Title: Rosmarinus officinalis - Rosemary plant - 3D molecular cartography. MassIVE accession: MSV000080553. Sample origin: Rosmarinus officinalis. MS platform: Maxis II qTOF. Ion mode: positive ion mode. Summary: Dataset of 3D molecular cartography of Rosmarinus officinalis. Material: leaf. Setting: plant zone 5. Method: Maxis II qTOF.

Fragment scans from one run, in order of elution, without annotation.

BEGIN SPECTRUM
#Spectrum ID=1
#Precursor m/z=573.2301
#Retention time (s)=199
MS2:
573.2324:100
365.0908:14
554.0406:14
287.0630:4
END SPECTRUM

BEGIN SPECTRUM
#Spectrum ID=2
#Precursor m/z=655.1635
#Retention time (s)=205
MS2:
317.0689:100
302.0388:45
177.0514:27
168.0060:8
274.0512:8
655.1730:7
319.9995:6
318.8163:6
300.0673:5
END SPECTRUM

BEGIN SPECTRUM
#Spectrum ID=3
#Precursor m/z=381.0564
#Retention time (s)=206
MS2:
381.0537:100
337.3773:12
345.1074:10
345.9611:8
END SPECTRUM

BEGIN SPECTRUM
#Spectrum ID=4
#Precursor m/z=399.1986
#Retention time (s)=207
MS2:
399.1942:100
237.1422:47
185.0454:6
END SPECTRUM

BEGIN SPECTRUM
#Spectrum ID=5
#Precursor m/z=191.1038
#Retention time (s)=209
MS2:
191.1026:100
93.0329:18
167.9778:8
97.9378:7
136.0086:6
END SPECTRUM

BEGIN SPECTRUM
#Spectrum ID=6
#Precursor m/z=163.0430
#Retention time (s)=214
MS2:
163.0393:100
135.0422:40
140.9799:10
131.0491:8
145.1026:8
107.9514:7
139.9808:5
END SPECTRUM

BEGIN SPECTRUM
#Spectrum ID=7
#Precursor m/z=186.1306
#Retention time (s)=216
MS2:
163.1151:100
186.1320:51
145.1024:27
121.0645:25
181.1318:17
165.1251:13
163.0040:12
84.9598:12
END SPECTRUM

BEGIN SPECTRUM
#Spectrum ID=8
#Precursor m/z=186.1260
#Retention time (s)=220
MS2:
163.1134:100
181.1210:61
135.9437:24
163.9391:23
116.9512:22
75.0270:21
151.0313:20
127.0923:20
145.1049:19
79.0221:17
END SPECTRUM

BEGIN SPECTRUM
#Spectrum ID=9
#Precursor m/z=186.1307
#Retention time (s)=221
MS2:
163.1129:100
181.1240:55
127.0921:41
186.1299:15
145.1074:14
127.1259:14
72.8748:9
181.0085:9
END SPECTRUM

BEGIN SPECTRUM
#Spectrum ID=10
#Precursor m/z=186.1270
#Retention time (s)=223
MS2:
163.1163:100
127.0937:58
181.1279:38
163.0739:32
186.1302:20
164.1150:13
77.0012:13
145.0979:12
99.0605:10
163.9622:6
END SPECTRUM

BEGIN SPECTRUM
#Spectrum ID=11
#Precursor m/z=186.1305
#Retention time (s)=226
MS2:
163.1132:100
127.0958:32
145.1038:32
186.1332:22
99.0653:20
181.1244:11
75.0270:8
113.0289:8
161.0930:7
163.0443:7
103.0531:5
163.0062:5
END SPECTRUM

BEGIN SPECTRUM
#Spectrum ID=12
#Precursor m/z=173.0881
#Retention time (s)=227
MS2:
149.9423:100
170.5563:74
168.4083:43
70.6418:30
END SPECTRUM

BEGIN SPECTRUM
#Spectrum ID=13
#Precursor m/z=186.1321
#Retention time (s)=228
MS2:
163.1127:100
89.0425:14
181.1449:12
83.0846:9
127.1058:9
162.8692:9
181.0567:2
END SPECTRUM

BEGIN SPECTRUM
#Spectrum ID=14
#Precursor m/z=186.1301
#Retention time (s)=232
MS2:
163.1147:100
186.1308:34
99.0644:16
165.9639:12
180.9658:10
181.1209:10
127.0946:9
101.0449:9
145.1122:8
97.0310:7
118.9397:3
END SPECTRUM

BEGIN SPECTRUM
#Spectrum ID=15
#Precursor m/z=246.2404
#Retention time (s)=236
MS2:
246.2413:100
124.0860:20
228.2342:19
221.0543:15
203.0350:13
216.0377:13
106.0984:10
235.0517:10
189.1077:10
174.0060:9
205.0968:7
186.0664:6
205.1253:6
241.7955:4
238.9875:3
212.0300:3
END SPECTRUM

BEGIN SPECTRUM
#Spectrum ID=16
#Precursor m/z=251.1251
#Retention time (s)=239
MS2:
251.1254:100
175.0829:11
192.0801:6
END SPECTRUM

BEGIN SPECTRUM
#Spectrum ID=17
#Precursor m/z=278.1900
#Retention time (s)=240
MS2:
117.0697:100
191.0842:46
198.0105:43
203.0381:43
205.1028:39
233.1297:35
179.0829:33
105.0874:30
215.0865:22
199.0861:19
247.2420:13
198.2119:9
END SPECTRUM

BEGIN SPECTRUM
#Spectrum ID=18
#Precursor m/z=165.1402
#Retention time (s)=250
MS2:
138.1261:100
96.0811:52
165.1412:33
111.1179:17
121.0979:13
124.0825:7
112.1176:5
END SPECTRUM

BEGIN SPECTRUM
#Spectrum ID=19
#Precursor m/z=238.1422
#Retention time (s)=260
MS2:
238.1403:100
204.0359:59
227.0536:48
147.9980:31
192.9767:30
213.0408:29
195.0396:28
178.1291:27
188.0187:26
208.0343:24
180.0072:23
197.0242:22
174.9699:21
179.0297:20
175.0094:19
217.8505:16
173.0137:8
222.0222:4
END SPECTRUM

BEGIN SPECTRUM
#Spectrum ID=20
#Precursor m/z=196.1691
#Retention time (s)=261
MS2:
190.9936:100
131.9773:87
95.0867:85
182.8161:75
173.0060:54
179.9647:28
END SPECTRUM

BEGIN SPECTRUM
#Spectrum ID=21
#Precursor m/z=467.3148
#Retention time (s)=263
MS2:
467.3089:100
421.3147:37
117.0739:29
199.1476:23
109.0676:22
121.0980:22
247.1417:21
227.1371:21
111.0782:20
157.0988:20
203.1399:20
278.2138:19
83.0846:19
107.0836:18
159.1135:18
353.2953:18
371.2673:17
346.9197:17
END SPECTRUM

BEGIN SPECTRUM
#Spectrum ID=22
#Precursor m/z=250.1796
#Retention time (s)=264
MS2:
218.1290:100
181.0995:89
194.1686:25
END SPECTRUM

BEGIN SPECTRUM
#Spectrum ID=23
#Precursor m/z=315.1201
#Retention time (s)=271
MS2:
315.1229:100
300.0600:35
254.0600:17
282.0495:7
168.0022:5
283.0510:4
271.0606:4
272.0709:3
297.0828:3
294.1467:3
285.0365:2
226.0570:2
241.0451:2
286.9763:2
171.0607:2
251.1931:2
257.0335:1
243.8309:1
END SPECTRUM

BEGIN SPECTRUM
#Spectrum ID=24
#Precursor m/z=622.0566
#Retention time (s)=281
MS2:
375.0114:100
475.9834:68
327.9611:56
331.9514:49
210.9169:48
373.1350:45
484.2837:45
331.9912:42
370.9914:41
455.9759:38
410.2099:35
228.9081:33
311.9569:29
357.0117:29
557.9841:27
540.0187:26
369.9927:25
330.9380:24
END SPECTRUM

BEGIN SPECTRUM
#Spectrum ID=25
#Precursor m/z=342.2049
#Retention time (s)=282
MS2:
342.2090:100
302.1849:34
246.1249:33
287.1598:15
282.1461:12
233.1111:10
232.1027:9
259.1320:9
274.1516:9
187.0656:8
281.1461:8
339.0263:8
314.8040:7
255.1467:6
257.1129:6
202.1324:6
255.1244:6
296.0622:5
END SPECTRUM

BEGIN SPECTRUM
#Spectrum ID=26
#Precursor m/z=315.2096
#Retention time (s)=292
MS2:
254.0588:100
300.0587:87
210.0135:50
304.1438:47
172.1198:44
252.0434:44
256.7233:43
272.0762:39
278.8366:26
END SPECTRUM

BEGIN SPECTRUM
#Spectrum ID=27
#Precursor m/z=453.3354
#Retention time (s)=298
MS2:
453.3404:100
159.1169:28
433.2701:22
417.3267:21
131.0832:20
119.0892:19
187.1470:17
409.3404:14
180.9843:13
215.1764:13
275.2043:12
201.1611:11
227.1818:11
435.2917:11
203.1255:10
407.3278:10
189.1622:7
END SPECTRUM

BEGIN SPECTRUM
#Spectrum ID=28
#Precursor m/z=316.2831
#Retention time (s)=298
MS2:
316.2825:100
175.1484:21
255.1687:20
95.0883:18
280.2666:13
256.0555:13
END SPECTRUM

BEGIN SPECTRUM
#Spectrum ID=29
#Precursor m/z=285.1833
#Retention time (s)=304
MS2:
285.1850:100
225.8652:27
271.0841:24
242.0610:20
149.0563:19
241.8879:9
244.7532:7
END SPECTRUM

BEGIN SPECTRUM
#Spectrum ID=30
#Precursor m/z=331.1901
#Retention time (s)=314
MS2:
331.1873:100
285.1869:72
191.1053:24
157.0614:14
313.1813:14
197.0936:12
316.0821:11
229.1639:11
191.0756:11
149.0565:10
203.1086:10
269.0752:10
231.1423:9
133.1031:9
185.0941:9
265.9440:8
303.1956:8
189.0858:6
END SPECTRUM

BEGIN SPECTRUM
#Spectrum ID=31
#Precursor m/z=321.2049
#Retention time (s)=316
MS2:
261.1508:100
177.0532:89
181.0871:68
93.0734:50
153.1274:40
164.0486:40
165.0482:33
177.0723:32
218.0849:28
279.1496:25
195.0976:19
175.1485:7
END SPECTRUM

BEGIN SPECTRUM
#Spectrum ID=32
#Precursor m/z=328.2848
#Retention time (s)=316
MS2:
328.2809:100
296.0684:67
268.0732:66
310.2772:33
314.0812:25
268.2507:23
280.2600:21
278.7312:17
END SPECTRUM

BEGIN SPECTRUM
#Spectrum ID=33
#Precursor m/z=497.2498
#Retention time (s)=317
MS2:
497.2528:100
465.7831:34
264.1573:21
303.1886:6
END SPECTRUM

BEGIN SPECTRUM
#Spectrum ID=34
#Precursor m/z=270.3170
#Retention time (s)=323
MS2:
270.3133:100
186.1884:12
116.1507:11
139.1284:7
END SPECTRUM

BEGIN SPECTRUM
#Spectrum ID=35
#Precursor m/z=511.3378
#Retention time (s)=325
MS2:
511.3335:100
468.3741:15
467.3378:15
476.8751:13
END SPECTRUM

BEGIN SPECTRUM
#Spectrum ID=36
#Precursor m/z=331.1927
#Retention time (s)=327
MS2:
285.1853:100
331.1911:95
215.1064:25
267.1740:23
303.1964:18
243.1369:12
225.1270:10
191.1082:8
229.1218:6
313.1768:6
289.1428:5
205.1219:5
245.1526:4
173.0594:4
217.1226:4
197.0948:3
275.1281:2
271.1672:2
END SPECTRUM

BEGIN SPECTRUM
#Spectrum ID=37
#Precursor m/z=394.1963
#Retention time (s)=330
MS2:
353.1731:100
371.1825:23
307.1573:11
327.1979:5
356.6845:3
END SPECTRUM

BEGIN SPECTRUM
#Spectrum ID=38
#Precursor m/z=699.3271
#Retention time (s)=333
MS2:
369.1469:100
353.1721:12
365.1563:11
369.2018:9
268.1760:3
END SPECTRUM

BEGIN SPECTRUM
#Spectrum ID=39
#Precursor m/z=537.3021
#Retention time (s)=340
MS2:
537.2946:100
495.9102:11
END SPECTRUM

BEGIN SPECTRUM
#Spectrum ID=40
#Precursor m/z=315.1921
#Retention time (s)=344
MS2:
315.1931:100
263.1501:19
END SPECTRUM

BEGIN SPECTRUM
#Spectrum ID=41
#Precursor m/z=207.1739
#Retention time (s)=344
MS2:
207.1706:100
189.1686:70
133.0984:45
135.1128:37
84.0823:33
196.2293:19
204.1411:18
136.1129:18
190.8420:6
176.0784:5
END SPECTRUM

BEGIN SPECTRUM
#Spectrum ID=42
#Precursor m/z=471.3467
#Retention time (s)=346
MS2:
201.1616:100
471.3426:78
247.1671:77
425.3391:57
205.1609:42
213.1595:34
123.1198:29
207.1746:28
187.1416:27
435.3224:27
215.1722:25
407.3103:23
109.0966:20
145.0954:19
163.1205:19
137.1283:18
203.1743:17
179.1038:16
END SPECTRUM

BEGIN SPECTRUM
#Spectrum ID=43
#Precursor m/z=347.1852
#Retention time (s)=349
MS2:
347.1870:100
301.1800:76
283.1682:14
231.1035:14
259.1303:10
241.1228:9
207.1005:8
255.1745:8
319.1882:7
329.1752:5
258.1249:5
287.1297:3
181.0894:3
245.1125:3
205.0856:3
287.1643:3
261.1551:2
305.1405:2
END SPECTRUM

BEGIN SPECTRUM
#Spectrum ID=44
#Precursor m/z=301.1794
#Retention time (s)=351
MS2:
301.1829:100
231.0983:49
219.0991:43
259.1346:23
189.1269:16
107.0527:15
203.1049:12
189.0613:12
165.0508:12
207.0931:10
283.1752:10
165.0875:9
205.0911:8
121.1024:8
111.0447:7
198.0998:7
190.1288:7
218.0880:6
END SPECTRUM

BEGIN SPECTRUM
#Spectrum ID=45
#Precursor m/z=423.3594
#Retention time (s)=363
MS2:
423.3647:100
191.1758:28
255.2131:28
231.1760:22
187.1388:15
121.1022:14
109.1028:13
154.0759:13
160.9971:12
418.7532:12
159.1183:12
163.1534:12
157.1011:11
189.9066:11
405.3400:11
147.1185:11
189.1594:10
265.1953:10
END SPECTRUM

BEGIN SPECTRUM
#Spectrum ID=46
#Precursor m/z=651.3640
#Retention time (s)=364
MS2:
337.1750:100
382.1784:15
355.1805:12
105.8977:3
END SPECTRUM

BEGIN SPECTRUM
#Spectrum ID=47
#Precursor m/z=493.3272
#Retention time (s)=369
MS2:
493.3329:100
435.2843:16
245.1178:12
489.6891:4
END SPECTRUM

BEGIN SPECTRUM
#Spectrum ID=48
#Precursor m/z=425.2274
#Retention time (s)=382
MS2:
425.2289:100
111.0381:17
217.1929:17
227.1708:14
241.2387:14
191.1824:13
151.1116:12
207.1713:12
407.3312:12
231.2143:10
299.2753:10
179.1354:9
367.2667:9
175.1481:9
197.1518:9
397.0810:9
309.1754:8
351.1864:5
END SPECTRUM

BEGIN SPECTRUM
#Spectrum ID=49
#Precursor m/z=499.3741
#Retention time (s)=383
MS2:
499.3766:100
467.3418:43
201.1270:16
207.1369:7
END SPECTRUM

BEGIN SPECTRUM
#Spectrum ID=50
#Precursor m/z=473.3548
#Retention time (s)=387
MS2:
473.3593:100
427.3532:73
437.3392:25
189.1634:20
194.0882:14
207.1746:13
205.1565:11
217.0908:8
331.2491:8
428.3601:8
455.3055:3
END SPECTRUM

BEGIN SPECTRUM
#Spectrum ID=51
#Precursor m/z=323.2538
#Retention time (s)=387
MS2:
323.2542:100
165.1249:13
95.0845:12
END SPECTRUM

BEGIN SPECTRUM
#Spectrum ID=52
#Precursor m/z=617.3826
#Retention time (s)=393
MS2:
147.0455:100
407.3235:77
165.0539:68
259.1615:35
189.1242:28
203.1825:28
167.1030:26
145.1027:22
435.3298:16
453.3440:15
161.1286:14
147.1598:5
END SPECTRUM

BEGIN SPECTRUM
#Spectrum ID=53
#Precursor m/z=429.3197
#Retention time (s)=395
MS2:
429.3223:100
153.1299:12
259.1286:11
365.6810:8
88.0847:3
END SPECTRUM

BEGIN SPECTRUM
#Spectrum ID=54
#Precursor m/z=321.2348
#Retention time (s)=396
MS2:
311.7642:100
275.2081:59
END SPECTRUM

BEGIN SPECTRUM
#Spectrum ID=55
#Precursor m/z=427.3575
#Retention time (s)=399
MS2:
427.3515:100
229.1959:38
205.1824:24
238.2876:23
239.1784:18
185.1349:17
177.1593:16
119.9523:15
241.1933:15
189.1599:14
259.2054:11
207.1634:5
END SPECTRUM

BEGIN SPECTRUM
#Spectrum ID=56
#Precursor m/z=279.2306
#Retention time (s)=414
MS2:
279.2272:100
149.0234:83
95.0816:47
137.1273:46
107.0876:35
105.0729:34
151.1168:32
106.0738:29
171.2138:26
173.1311:26
139.0955:25
120.0675:25
191.0783:21
177.0822:20
195.2281:20
125.1277:19
169.1184:18
123.1233:15
END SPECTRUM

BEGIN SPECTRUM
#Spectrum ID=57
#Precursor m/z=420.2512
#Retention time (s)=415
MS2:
420.2510:100
327.1083:13
350.1744:11
356.1331:11
320.1275:9
94.0078:5
END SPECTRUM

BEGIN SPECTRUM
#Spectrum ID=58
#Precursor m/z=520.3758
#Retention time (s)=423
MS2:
479.3480:100
497.3958:28
497.3648:17
303.0540:14
451.6990:11
480.3506:7
479.4404:6
479.4883:4
160.8134:3
END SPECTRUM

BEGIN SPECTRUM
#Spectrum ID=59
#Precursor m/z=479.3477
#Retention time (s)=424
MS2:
479.3496:100
476.0073:5
END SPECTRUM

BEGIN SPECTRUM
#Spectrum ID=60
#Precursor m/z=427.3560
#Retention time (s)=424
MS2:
409.3408:100
189.1214:99
119.1002:97
275.2408:96
145.1050:83
107.0856:77
175.1486:70
207.1632:65
185.1401:61
187.1418:58
149.1318:39
159.1210:30
END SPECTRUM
